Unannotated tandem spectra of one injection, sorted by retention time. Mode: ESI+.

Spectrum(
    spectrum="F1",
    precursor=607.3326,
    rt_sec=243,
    masses=[116.072, 120.080, 133.061, 136.075, 143.117, 155.082, 183.149, 185.165, 211.144, 213.086, 213.124, 213.159, 214.089, 215.136, 217.132, 230.114, 231.116, 240.170, 245.128, 246.126, 252.133, 326.206, 337.222, 338.229, 358.210, 365.217, 366.227, 376.217, 399.203, 400.205, 408.188, 473.278, 478.298, 512.282, 581.336, 594.320],
    heights=[94, 57, 115, 134, 47, 302, 306, 326, 84, 261, 92, 163, 77, 49, 184, 1000, 101, 68, 116, 63, 123, 44, 390, 63, 47, 218, 53, 62, 48, 47, 68, 59, 48, 53, 53, 63]
)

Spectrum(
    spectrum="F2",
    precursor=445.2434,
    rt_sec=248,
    masses=[120.080, 127.085, 136.075, 137.080, 138.083, 155.082, 156.083, 169.132, 183.146, 211.147, 217.132, 218.137, 229.155, 230.154, 233.127, 235.142, 236.144, 240.173, 245.127, 248.284, 252.131, 253.095, 254.151, 261.123, 263.142, 271.107, 284.139, 286.175, 287.180, 302.152, 360.189, 371.215, 383.229, 384.235, 399.199, 400.202],
    heights=[116, 152, 1000, 101, 47, 366, 41, 82, 131, 50, 408, 85, 676, 95, 55, 333, 55, 57, 293, 44, 91, 87, 42, 48, 95, 150, 40, 281, 63, 50, 47, 44, 185, 41, 134, 43]
)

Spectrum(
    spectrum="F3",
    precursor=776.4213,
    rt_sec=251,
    masses=[120.081, 127.083, 129.097, 148.062, 169.133, 181.100, 183.147, 195.111, 197.127, 201.121, 209.092, 213.084, 213.123, 215.137, 217.134, 229.155, 230.113, 230.157, 244.131, 245.113, 263.138, 278.112, 296.196, 314.183, 326.207, 331.158, 342.176, 358.208, 367.269, 395.262, 399.207, 407.684, 455.259, 583.320, 584.322, 622.024],
    heights=[172, 127, 132, 155, 168, 192, 184, 156, 217, 169, 125, 135, 207, 181, 207, 322, 480, 135, 263, 1000, 211, 149, 328, 130, 408, 171, 162, 158, 132, 133, 153, 131, 181, 305, 199, 141]
)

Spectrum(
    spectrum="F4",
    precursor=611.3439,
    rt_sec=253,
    masses=[116.070, 120.080, 126.052, 141.099, 146.063, 147.072, 156.100, 169.133, 183.149, 187.103, 197.128, 201.124, 209.092, 212.105, 215.137, 227.102, 229.153, 230.113, 242.146, 243.129, 244.128, 245.113, 246.111, 251.151, 252.137, 269.164, 296.195, 342.176, 342.217, 348.199, 395.269, 427.257, 455.268, 461.275, 492.319, 583.325],
    heights=[321, 515, 236, 297, 304, 251, 292, 430, 271, 207, 592, 531, 330, 229, 347, 284, 328, 459, 338, 293, 325, 1000, 299, 225, 253, 208, 574, 245, 299, 249, 225, 234, 323, 330, 227, 277]
)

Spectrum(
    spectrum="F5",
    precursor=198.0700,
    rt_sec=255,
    masses=[81.061, 98.060, 112.024, 116.999, 121.083, 122.043, 124.109, 129.061, 130.064, 131.068, 140.045, 141.055, 141.063, 142.068, 153.054, 153.064, 153.138, 154.066, 155.069, 156.075, 167.062, 169.075, 170.082, 172.021, 173.032, 175.063, 179.060, 180.068, 181.075, 182.083, 183.086, 186.040, 187.046, 188.052, 194.045, 198.068],
    heights=[80, 67, 97, 73, 68, 65, 222, 138, 71, 71, 107, 84, 74, 60, 87, 69, 62, 357, 107, 82, 93, 169, 102, 71, 109, 74, 92, 87, 1000, 510, 163, 186, 64, 83, 75, 61]
)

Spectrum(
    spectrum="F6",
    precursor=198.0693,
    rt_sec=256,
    masses=[84.081, 91.043, 96.053, 98.059, 100.076, 103.975, 109.081, 111.969, 124.111, 128.046, 129.060, 130.064, 136.049, 140.050, 142.058, 143.074, 149.026, 153.064, 153.146, 154.067, 155.072, 156.081, 167.068, 169.075, 169.131, 170.082, 172.024, 173.027, 174.029, 180.099, 181.076, 182.082, 183.089, 186.038, 187.029, 198.067],
    heights=[45, 46, 40, 76, 45, 42, 48, 44, 42, 41, 48, 100, 43, 52, 78, 40, 45, 74, 40, 262, 231, 47, 42, 107, 55, 101, 48, 94, 41, 69, 1000, 627, 64, 77, 48, 159]
)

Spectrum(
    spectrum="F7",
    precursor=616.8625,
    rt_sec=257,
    masses=[101.071, 116.071, 118.084, 120.081, 129.101, 130.088, 156.079, 169.074, 171.149, 183.146, 195.115, 199.110, 213.121, 214.130, 215.139, 227.105, 229.154, 230.111, 231.118, 245.117, 263.139, 268.168, 274.121, 326.211, 327.170, 343.160, 364.253, 375.164, 381.245, 393.991, 415.958, 425.248, 441.258, 477.988, 540.006, 585.090],
    heights=[286, 368, 371, 908, 562, 330, 355, 302, 511, 587, 368, 362, 403, 333, 327, 587, 1000, 622, 321, 448, 346, 375, 298, 340, 298, 349, 336, 505, 435, 317, 349, 368, 317, 641, 651, 298]
)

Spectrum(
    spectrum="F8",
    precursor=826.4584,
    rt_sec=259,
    masses=[120.079, 169.133, 197.128, 199.108, 227.103, 228.104, 229.118, 230.113, 245.128, 247.129, 296.195, 297.196, 331.160, 342.179, 344.180, 345.182, 367.270, 395.266, 397.241, 430.229, 454.228, 455.261, 472.288, 486.270, 496.315, 525.293, 555.326, 583.323, 584.326, 608.337, 626.349, 627.354, 707.407, 708.404, 725.416, 726.422],
    heights=[79, 131, 206, 186, 397, 97, 173, 434, 88, 128, 288, 99, 213, 157, 1000, 205, 76, 163, 79, 102, 105, 113, 139, 89, 156, 90, 76, 573, 149, 119, 155, 80, 271, 126, 283, 161]
)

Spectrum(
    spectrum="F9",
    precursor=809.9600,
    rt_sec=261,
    masses=[126.054, 166.083, 167.114, 169.132, 195.112, 197.128, 200.139, 214.121, 215.141, 228.135, 229.153, 230.113, 263.138, 264.141, 298.183, 308.197, 325.185, 326.212, 360.191, 360.247, 361.194, 362.194, 391.227, 395.268, 409.241, 410.246, 440.247, 459.261, 517.310, 537.301, 538.306, 541.297, 580.840, 620.341, 638.347, 639.354],
    heights=[55, 24, 27, 20, 34, 42, 63, 24, 27, 43, 34, 27, 438, 63, 20, 35, 21, 22, 1000, 33, 250, 34, 26, 18, 30, 18, 19, 28, 20, 46, 18, 27, 18, 30, 70, 30]
)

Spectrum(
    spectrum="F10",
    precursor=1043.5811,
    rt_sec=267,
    masses=[120.079, 148.058, 209.090, 244.128, 245.113, 246.116, 308.195, 314.186, 326.199, 342.178, 355.160, 356.146, 360.192, 373.165, 455.264, 472.283, 486.271, 537.307, 555.324, 583.322, 584.322, 585.338, 620.345, 638.354, 682.380, 827.426, 828.434, 829.431, 845.456, 865.467, 866.475, 926.490, 933.536, 1032.602, 1033.605, 1043.588],
    heights=[42, 39, 54, 36, 1000, 155, 62, 37, 55, 77, 105, 39, 50, 57, 103, 43, 45, 38, 51, 276, 117, 37, 43, 64, 56, 291, 154, 43, 53, 45, 42, 45, 37, 77, 59, 52]
)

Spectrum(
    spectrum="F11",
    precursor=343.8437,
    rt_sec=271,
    masses=[86.097, 95.074, 110.072, 116.066, 129.101, 130.064, 130.085, 140.052, 150.068, 156.057, 163.075, 167.060, 168.062, 172.043, 173.074, 177.103, 181.106, 183.114, 184.053, 185.071, 186.075, 195.055, 201.094, 202.065, 203.071, 212.048, 212.078, 213.067, 214.067, 217.138, 278.084, 288.157, 296.103, 297.105, 313.186, 323.171],
    heights=[126, 149, 482, 155, 211, 125, 125, 206, 157, 161, 122, 1000, 271, 118, 153, 130, 183, 113, 341, 844, 252, 322, 128, 112, 137, 129, 144, 238, 201, 213, 141, 110, 174, 164, 141, 110]
)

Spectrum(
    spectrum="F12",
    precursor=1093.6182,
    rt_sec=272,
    masses=[183.113, 199.106, 227.102, 228.108, 229.117, 229.156, 245.115, 247.129, 326.170, 342.186, 344.181, 345.184, 346.187, 355.153, 454.223, 455.207, 472.236, 537.302, 583.322, 584.322, 585.318, 638.343, 822.481, 834.476, 836.492, 865.478, 866.477, 867.491, 908.493, 926.495, 927.496, 928.500, 1025.543, 1032.610, 1033.617, 1061.616],
    heights=[73, 146, 265, 50, 113, 64, 49, 63, 54, 76, 1000, 335, 95, 55, 105, 124, 71, 85, 258, 126, 70, 101, 50, 52, 49, 99, 51, 69, 52, 523, 402, 85, 83, 150, 109, 54]
)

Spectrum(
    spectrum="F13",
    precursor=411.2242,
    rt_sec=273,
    masses=[84.080, 110.072, 115.083, 120.080, 129.101, 146.059, 155.080, 169.097, 182.082, 183.075, 183.149, 185.093, 197.095, 198.102, 213.087, 217.128, 236.117, 237.123, 238.137, 252.148, 253.153, 254.160, 265.152, 266.163, 267.168, 283.079, 298.155, 310.190, 311.142, 312.168, 315.133, 337.226, 365.227, 366.244, 367.164, 367.238],
    heights=[73, 79, 47, 89, 43, 51, 68, 40, 43, 48, 45, 58, 192, 164, 50, 44, 104, 43, 48, 1000, 126, 40, 52, 335, 89, 47, 108, 41, 42, 85, 48, 46, 51, 46, 42, 57]
)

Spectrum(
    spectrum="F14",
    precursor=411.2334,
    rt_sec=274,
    masses=[86.095, 110.069, 140.049, 155.080, 166.078, 167.087, 169.071, 171.094, 172.112, 182.083, 185.069, 196.087, 197.095, 198.101, 199.109, 210.098, 211.164, 213.076, 229.132, 235.119, 237.125, 238.096, 238.130, 243.132, 252.148, 253.151, 254.153, 266.166, 267.171, 297.168, 298.154, 310.142, 337.214, 365.221, 367.245, 411.235],
    heights=[33, 32, 56, 93, 33, 46, 71, 36, 34, 75, 33, 83, 175, 92, 35, 46, 33, 70, 40, 44, 101, 66, 39, 32, 1000, 282, 38, 88, 47, 44, 163, 33, 36, 36, 61, 633]
)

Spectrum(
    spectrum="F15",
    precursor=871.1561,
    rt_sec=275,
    masses=[101.072, 120.081, 126.056, 156.079, 195.110, 199.106, 226.115, 227.102, 229.115, 229.152, 230.112, 244.131, 263.137, 296.192, 324.181, 329.181, 340.160, 342.178, 344.180, 345.183, 360.186, 395.269, 408.220, 425.248, 427.270, 453.244, 454.236, 455.260, 472.282, 555.326, 583.318, 584.321, 635.353, 636.332, 638.353, 653.353],
    heights=[120, 151, 128, 115, 145, 307, 198, 354, 177, 131, 282, 131, 125, 180, 156, 130, 321, 229, 1000, 374, 140, 126, 116, 121, 131, 111, 129, 278, 228, 115, 557, 161, 211, 142, 208, 138]
)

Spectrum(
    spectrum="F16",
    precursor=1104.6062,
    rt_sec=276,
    masses=[200.114, 217.113, 227.102, 228.134, 229.111, 230.110, 244.129, 247.129, 296.200, 308.192, 323.165, 325.189, 342.183, 344.179, 345.183, 346.178, 383.229, 463.238, 472.296, 537.303, 583.323, 585.319, 586.437, 638.348, 698.902, 719.904, 805.677, 926.229, 926.498, 948.465, 980.939, 990.549, 991.055, 991.553, 992.064, 1064.020],
    heights=[188, 204, 211, 430, 216, 268, 196, 229, 150, 195, 146, 184, 179, 1000, 150, 134, 152, 134, 141, 132, 154, 137, 132, 145, 141, 136, 134, 134, 279, 143, 170, 416, 564, 405, 152, 152]
)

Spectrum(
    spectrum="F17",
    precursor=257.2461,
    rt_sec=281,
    masses=[84.083, 95.084, 103.051, 103.077, 105.071, 109.075, 110.073, 110.979, 111.019, 111.071, 116.106, 117.068, 120.081, 125.065, 126.045, 135.088, 140.921, 143.036, 145.071, 154.064, 160.088, 180.086, 181.075, 182.082, 183.062, 185.066, 185.105, 185.167, 195.076, 209.070, 210.072, 214.077, 227.082, 227.119, 228.081, 255.083],
    heights=[75, 64, 63, 67, 131, 69, 95, 83, 84, 64, 66, 66, 68, 89, 72, 64, 61, 61, 63, 321, 71, 75, 1000, 155, 104, 68, 80, 89, 67, 752, 146, 68, 560, 94, 130, 89]
)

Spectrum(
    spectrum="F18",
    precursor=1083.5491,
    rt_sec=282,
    masses=[84.079, 127.083, 168.070, 173.103, 186.082, 187.065, 188.113, 199.064, 213.119, 245.117, 318.113, 337.220, 365.217, 460.112, 475.215, 577.301, 578.300, 604.285, 609.339, 630.362, 676.367, 677.785, 678.807, 691.228, 719.331, 722.702, 753.465, 772.393, 839.415, 840.431, 897.681, 986.473, 1022.992, 1037.550, 1065.518, 1083.552],
    heights=[108, 91, 91, 97, 86, 128, 85, 90, 101, 146, 94, 94, 186, 96, 94, 141, 88, 106, 134, 89, 83, 85, 83, 96, 90, 91, 90, 106, 154, 103, 90, 86, 100, 110, 92, 1000]
)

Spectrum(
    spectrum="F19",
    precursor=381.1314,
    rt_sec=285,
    masses=[84.081, 97.053, 98.062, 110.074, 125.985, 127.085, 130.064, 152.045, 161.096, 162.105, 181.081, 181.124, 182.061, 184.014, 186.131, 187.089, 187.958, 193.063, 202.082, 209.069, 215.146, 221.071, 229.010, 247.199, 258.028, 260.117, 273.043, 300.003, 301.051, 309.123, 331.213, 335.141, 339.110, 342.696, 360.246, 381.131],
    heights=[140, 148, 133, 135, 140, 140, 292, 135, 135, 135, 199, 150, 140, 144, 140, 168, 189, 205, 142, 209, 135, 135, 154, 135, 166, 138, 140, 140, 146, 154, 411, 160, 133, 175, 135, 1000]
)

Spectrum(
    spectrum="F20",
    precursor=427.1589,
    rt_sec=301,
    masses=[84.081, 99.033, 100.037, 110.072, 111.072, 129.102, 140.080, 142.087, 148.062, 152.097, 168.066, 184.105, 185.071, 195.055, 195.097, 201.119, 202.088, 203.109, 213.068, 214.067, 248.121, 251.073, 258.162, 260.028, 264.150, 266.127, 267.125, 268.129, 269.064, 294.124, 297.163, 306.119, 323.085, 371.029, 372.666, 407.259],
    heights=[106, 116, 127, 152, 122, 129, 102, 104, 119, 107, 127, 107, 250, 334, 121, 102, 117, 102, 159, 245, 142, 114, 102, 107, 107, 1000, 208, 106, 114, 169, 112, 116, 107, 104, 106, 109]
)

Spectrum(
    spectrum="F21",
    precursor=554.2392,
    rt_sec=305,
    masses=[102.894, 110.076, 129.100, 130.099, 136.075, 143.083, 171.036, 185.169, 194.107, 213.063, 239.149, 264.112, 265.115, 266.111, 269.200, 275.212, 292.107, 293.108, 303.179, 304.669, 305.148, 306.131, 307.061, 309.135, 330.053, 331.228, 346.101, 347.194, 366.091, 395.154, 397.740, 442.328, 448.280, 468.244, 511.278, 513.165],
    heights=[138, 94, 181, 131, 93, 106, 99, 107, 172, 101, 94, 1000, 315, 93, 106, 93, 506, 109, 122, 99, 125, 97, 134, 103, 96, 122, 101, 103, 112, 94, 96, 100, 103, 101, 101, 128]
)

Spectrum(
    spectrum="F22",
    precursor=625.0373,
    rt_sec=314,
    masses=[125.991, 269.935, 289.944, 331.955, 351.960, 373.964, 393.970, 413.975, 415.972, 455.984, 457.982, 475.993, 477.987, 478.987, 540.005, 541.007, 558.015, 559.018, 622.028, 623.031],
    heights=[14, 17, 15, 23, 13, 13, 32, 27, 26, 26, 15, 37, 59, 14, 149, 37, 48, 16, 1000, 309]
)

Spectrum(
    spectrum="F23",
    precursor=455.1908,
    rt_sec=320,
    masses=[84.083, 102.065, 107.085, 115.083, 146.059, 167.056, 181.084, 185.072, 186.073, 195.054, 195.138, 200.123, 211.200, 212.083, 213.065, 214.070, 227.112, 241.188, 254.062, 262.130, 263.156, 278.811, 279.128, 280.143, 281.151, 281.199, 296.101, 297.989, 304.131, 308.138, 309.700, 313.201, 341.239, 343.012, 360.662, 452.118],
    heights=[52, 57, 52, 61, 53, 129, 59, 261, 69, 92, 57, 64, 53, 183, 249, 65, 69, 60, 56, 58, 59, 57, 69, 1000, 235, 69, 174, 52, 65, 67, 57, 54, 83, 60, 53, 52]
)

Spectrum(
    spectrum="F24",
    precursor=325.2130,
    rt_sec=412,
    masses=[91.053, 102.954, 110.072, 121.100, 149.126, 159.116, 165.071, 166.163, 170.070, 170.883, 173.134, 180.095, 189.140, 190.874, 191.176, 193.163, 197.097, 205.145, 222.150, 225.003, 234.908, 235.084, 245.081, 246.883, 249.087, 252.127, 255.016, 267.052, 268.174, 270.232, 275.156, 287.214, 306.215, 321.077, 323.191, 325.212],
    heights=[103, 130, 86, 81, 90, 107, 96, 105, 85, 90, 102, 76, 144, 73, 76, 85, 83, 81, 68, 88, 88, 88, 96, 83, 100, 93, 105, 76, 88, 68, 115, 88, 66, 110, 78, 1000]
)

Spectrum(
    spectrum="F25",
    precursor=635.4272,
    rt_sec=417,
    masses=[82.947, 89.057, 164.849, 175.094, 196.097, 201.114, 208.065, 211.136, 229.947, 230.104, 282.127, 293.198, 295.206, 302.954, 312.854, 312.958, 320.852, 325.199, 326.194, 327.175, 327.220, 331.236, 341.211, 343.241, 365.131, 375.211, 376.224, 377.131, 383.114, 419.232, 422.236, 511.795, 515.187, 547.383, 551.331, 635.432],
    heights=[109, 113, 91, 87, 79, 71, 79, 71, 84, 89, 87, 96, 73, 83, 87, 76, 71, 91, 71, 73, 73, 89, 86, 80, 323, 96, 86, 84, 84, 97, 90, 80, 70, 73, 89, 1000]
)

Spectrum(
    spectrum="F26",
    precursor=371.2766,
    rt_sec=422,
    masses=[121.111, 124.084, 137.138, 141.001, 149.943, 153.996, 159.009, 164.933, 167.079, 169.159, 177.014, 181.135, 185.007, 200.948, 205.869, 207.166, 211.098, 224.205, 225.923, 226.850, 243.941, 247.921, 256.973, 259.781, 262.318, 264.926, 271.924, 285.106, 315.121, 317.171, 327.326, 328.234, 329.234, 343.230, 369.228, 371.276],
    heights=[36, 37, 45, 32, 33, 30, 35, 35, 38, 35, 34, 43, 33, 43, 41, 50, 34, 32, 34, 34, 32, 33, 30, 35, 41, 33, 35, 31, 31, 38, 32, 59, 48, 35, 34, 1000]
)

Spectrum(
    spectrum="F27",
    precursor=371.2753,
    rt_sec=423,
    masses=[119.051, 119.079, 136.072, 145.069, 146.074, 150.028, 153.025, 159.978, 179.089, 203.162, 211.075, 214.020, 218.122, 221.085, 224.962, 252.796, 255.229, 264.056, 264.111, 285.059, 286.020, 287.070, 288.976, 290.983, 292.950, 305.075, 309.850, 310.207, 318.003, 323.185, 328.233, 329.229, 331.109, 369.293, 369.430, 371.274],
    heights=[74, 53, 60, 61, 49, 52, 48, 62, 63, 48, 59, 50, 54, 69, 54, 63, 54, 64, 51, 56, 52, 48, 57, 58, 56, 58, 60, 54, 59, 49, 96, 49, 56, 73, 61, 1000]
)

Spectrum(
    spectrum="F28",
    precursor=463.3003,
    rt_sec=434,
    masses=[89.097, 112.054, 127.037, 131.003, 137.001, 140.068, 140.992, 155.078, 164.925, 171.053, 184.135, 186.096, 191.039, 228.932, 232.098, 234.007, 238.996, 243.072, 243.128, 267.069, 293.007, 294.827, 297.074, 309.189, 324.240, 337.166, 357.201, 359.267, 371.236, 377.202, 385.808, 391.234, 412.701, 418.154, 438.054, 463.303],
    heights=[65, 80, 64, 66, 60, 74, 67, 77, 116, 74, 73, 60, 60, 58, 64, 59, 80, 72, 65, 74, 72, 60, 106, 107, 71, 76, 55, 79, 61, 106, 62, 60, 61, 59, 94, 1000]
)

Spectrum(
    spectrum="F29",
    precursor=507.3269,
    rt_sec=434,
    masses=[136.073, 155.063, 169.053, 171.065, 197.774, 200.102, 211.133, 220.010, 230.107, 234.938, 241.173, 244.118, 257.259, 261.090, 279.210, 281.156, 293.205, 301.141, 315.199, 316.064, 327.225, 341.200, 343.206, 345.233, 365.134, 381.397, 382.208, 387.731, 390.236, 415.159, 419.195, 422.216, 422.310, 423.262, 471.261, 507.330],
    heights=[73, 88, 72, 81, 88, 90, 76, 78, 87, 68, 92, 69, 70, 80, 95, 70, 77, 157, 107, 65, 72, 72, 66, 66, 90, 70, 69, 69, 70, 72, 77, 74, 70, 78, 88, 1000]
)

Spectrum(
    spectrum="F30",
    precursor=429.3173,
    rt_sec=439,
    masses=[91.049, 102.055, 133.035, 139.089, 150.138, 190.060, 193.196, 202.885, 205.020, 209.047, 219.136, 228.163, 237.174, 249.078, 253.046, 258.083, 261.119, 264.086, 279.247, 315.202, 324.327, 325.204, 325.333, 327.228, 330.058, 337.122, 337.178, 351.160, 355.198, 363.116, 374.222, 389.196, 418.902, 427.181, 427.284, 429.317],
    heights=[108, 148, 127, 140, 107, 83, 105, 98, 85, 102, 83, 110, 103, 90, 90, 107, 97, 87, 100, 83, 272, 95, 133, 167, 93, 95, 87, 85, 135, 123, 95, 93, 87, 88, 85, 1000]
)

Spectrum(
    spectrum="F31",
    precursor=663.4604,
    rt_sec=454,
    masses=[120.079, 136.061, 142.951, 165.086, 192.962, 222.871, 235.112, 246.119, 254.281, 262.061, 263.863, 269.179, 273.882, 285.808, 296.009, 321.243, 327.229, 328.227, 329.891, 341.204, 343.211, 349.232, 351.957, 361.236, 361.278, 364.754, 372.198, 382.077, 434.074, 437.173, 441.230, 522.422, 523.463, 570.760, 622.025, 663.463],
    heights=[69, 61, 70, 75, 63, 61, 69, 62, 60, 62, 70, 62, 60, 59, 62, 82, 120, 116, 68, 69, 121, 90, 69, 65, 77, 75, 90, 81, 71, 67, 88, 60, 85, 65, 128, 1000]
)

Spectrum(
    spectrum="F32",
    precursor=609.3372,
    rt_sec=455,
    masses=[133.086, 140.068, 147.113, 188.073, 190.117, 201.129, 213.009, 236.064, 255.061, 287.114, 288.165, 293.167, 293.205, 295.927, 303.193, 304.867, 307.270, 311.257, 313.206, 315.227, 322.246, 323.243, 327.228, 328.231, 329.238, 330.253, 337.265, 341.171, 347.097, 379.152, 380.985, 514.890, 517.072, 588.803, 602.279, 609.337],
    heights=[46, 50, 60, 63, 52, 49, 47, 61, 49, 47, 62, 93, 53, 58, 50, 64, 51, 73, 78, 49, 61, 49, 355, 241, 123, 58, 54, 50, 59, 49, 62, 53, 49, 63, 49, 1000]
)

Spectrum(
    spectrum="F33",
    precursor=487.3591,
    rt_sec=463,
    masses=[82.949, 115.055, 135.088, 143.091, 158.070, 171.958, 173.017, 173.138, 182.972, 184.891, 189.074, 206.100, 211.110, 225.054, 234.138, 241.084, 251.102, 255.071, 255.233, 261.096, 274.965, 284.999, 285.185, 292.841, 299.188, 301.141, 310.673, 321.232, 325.215, 330.253, 347.749, 371.037, 385.133, 425.105, 427.181, 487.361],
    heights=[83, 51, 104, 66, 77, 75, 55, 59, 51, 63, 78, 53, 60, 93, 73, 50, 48, 65, 69, 61, 66, 56, 66, 48, 50, 60, 46, 46, 82, 51, 56, 63, 55, 70, 70, 1000]
)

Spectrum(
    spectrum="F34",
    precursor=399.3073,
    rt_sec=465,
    masses=[88.075, 110.110, 115.961, 117.967, 131.976, 142.061, 148.988, 173.065, 174.895, 174.984, 180.104, 184.076, 193.125, 198.865, 211.144, 224.146, 227.099, 229.914, 233.117, 240.094, 241.204, 255.179, 256.062, 259.147, 273.175, 285.194, 308.854, 310.316, 327.981, 339.228, 344.292, 345.362, 393.960, 396.939, 397.318, 399.309],
    heights=[127, 125, 89, 80, 62, 84, 73, 75, 84, 64, 69, 76, 69, 86, 111, 68, 66, 64, 73, 68, 65, 83, 79, 71, 65, 66, 82, 98, 84, 100, 72, 87, 68, 83, 144, 1000]
)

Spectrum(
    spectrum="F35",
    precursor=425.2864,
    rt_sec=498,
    masses=[96.910, 114.091, 145.064, 147.116, 154.050, 170.997, 172.083, 177.162, 180.985, 184.894, 196.827, 198.980, 199.022, 211.140, 215.138, 225.162, 234.083, 265.156, 273.073, 298.126, 301.141, 309.123, 312.294, 323.199, 324.340, 330.925, 349.296, 361.194, 361.304, 377.227, 381.226, 381.292, 383.247, 389.310, 423.242, 425.286],
    heights=[102, 77, 67, 74, 62, 62, 69, 91, 59, 58, 86, 55, 71, 74, 61, 57, 62, 77, 64, 58, 61, 73, 69, 71, 69, 74, 68, 55, 72, 71, 66, 58, 79, 77, 61, 1000]
)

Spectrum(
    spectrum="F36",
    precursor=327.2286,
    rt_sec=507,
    masses=[82.068, 95.027, 97.042, 108.083, 109.106, 112.931, 115.963, 125.074, 130.067, 140.982, 145.071, 150.030, 152.080, 154.104, 155.063, 157.097, 164.923, 165.073, 181.876, 185.061, 185.102, 186.219, 196.091, 197.866, 203.143, 209.041, 215.917, 256.138, 256.883, 259.871, 262.141, 266.150, 271.223, 284.291, 325.217, 327.229],
    heights=[198, 114, 97, 105, 143, 171, 126, 97, 109, 112, 221, 135, 211, 101, 139, 116, 118, 126, 105, 135, 118, 166, 139, 101, 105, 95, 97, 105, 112, 139, 122, 97, 109, 97, 124, 1000]
)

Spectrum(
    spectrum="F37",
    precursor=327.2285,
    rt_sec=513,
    masses=[94.076, 95.087, 105.855, 110.097, 116.973, 120.083, 123.097, 129.126, 135.118, 152.077, 152.151, 155.973, 158.100, 163.103, 163.151, 166.158, 173.132, 174.984, 175.136, 180.173, 190.100, 191.086, 230.864, 231.136, 238.216, 242.115, 242.242, 248.103, 254.893, 255.099, 268.282, 269.217, 285.277, 311.283, 325.212, 327.228],
    heights=[154, 146, 94, 201, 114, 96, 83, 107, 79, 113, 139, 77, 131, 86, 111, 114, 128, 103, 90, 84, 86, 99, 120, 107, 88, 92, 96, 94, 124, 114, 79, 94, 98, 105, 171, 1000]
)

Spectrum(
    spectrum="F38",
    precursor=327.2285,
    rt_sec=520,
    masses=[115.965, 123.086, 124.089, 125.096, 135.116, 136.118, 141.132, 145.097, 153.993, 155.142, 161.096, 164.150, 166.984, 175.113, 177.165, 181.986, 183.179, 187.111, 188.026, 194.891, 203.146, 213.871, 218.130, 226.880, 229.119, 235.896, 240.174, 247.239, 254.166, 256.275, 268.132, 282.193, 293.211, 325.071, 325.210, 327.229],
    heights=[108, 108, 215, 81, 101, 97, 90, 108, 78, 108, 99, 92, 74, 78, 122, 90, 123, 116, 99, 81, 88, 104, 129, 88, 106, 71, 71, 92, 97, 72, 76, 95, 136, 71, 166, 1000]
)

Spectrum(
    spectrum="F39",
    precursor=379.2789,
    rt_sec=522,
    masses=[107.102, 111.033, 120.046, 120.081, 131.046, 158.197, 168.046, 170.997, 173.096, 175.995, 186.219, 194.114, 210.016, 211.138, 213.124, 213.232, 214.250, 215.149, 235.054, 246.108, 253.093, 253.226, 264.085, 270.317, 272.245, 278.144, 286.840, 298.308, 301.142, 332.227, 336.199, 337.249, 339.191, 377.234, 377.261, 377.310],
    heights=[290, 563, 333, 454, 251, 328, 262, 273, 268, 290, 317, 399, 268, 251, 388, 279, 1000, 437, 312, 262, 339, 251, 339, 279, 312, 279, 290, 290, 306, 306, 372, 262, 339, 257, 508, 279]
)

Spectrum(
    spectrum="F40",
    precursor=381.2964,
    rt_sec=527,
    masses=[97.067, 108.081, 109.108, 111.115, 114.091, 123.097, 129.074, 139.111, 147.115, 149.133, 151.140, 166.043, 184.166, 184.889, 186.220, 191.066, 191.176, 194.117, 195.052, 195.110, 211.141, 214.251, 215.251, 242.293, 243.286, 269.129, 280.090, 303.373, 307.092, 321.158, 321.319, 337.341, 338.333, 356.176, 364.319, 381.294],
    heights=[407, 344, 302, 397, 333, 344, 323, 423, 328, 296, 307, 302, 302, 381, 302, 281, 323, 317, 302, 312, 354, 1000, 339, 386, 281, 386, 317, 492, 281, 281, 434, 296, 540, 328, 344, 519]
)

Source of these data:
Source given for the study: environmental samples
Mass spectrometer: maXis
Study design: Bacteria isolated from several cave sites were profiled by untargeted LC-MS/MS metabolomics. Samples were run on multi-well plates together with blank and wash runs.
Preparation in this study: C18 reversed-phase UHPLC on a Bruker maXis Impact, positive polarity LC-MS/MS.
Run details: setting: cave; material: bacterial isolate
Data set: Cave Bacteria Metabolic Profiling
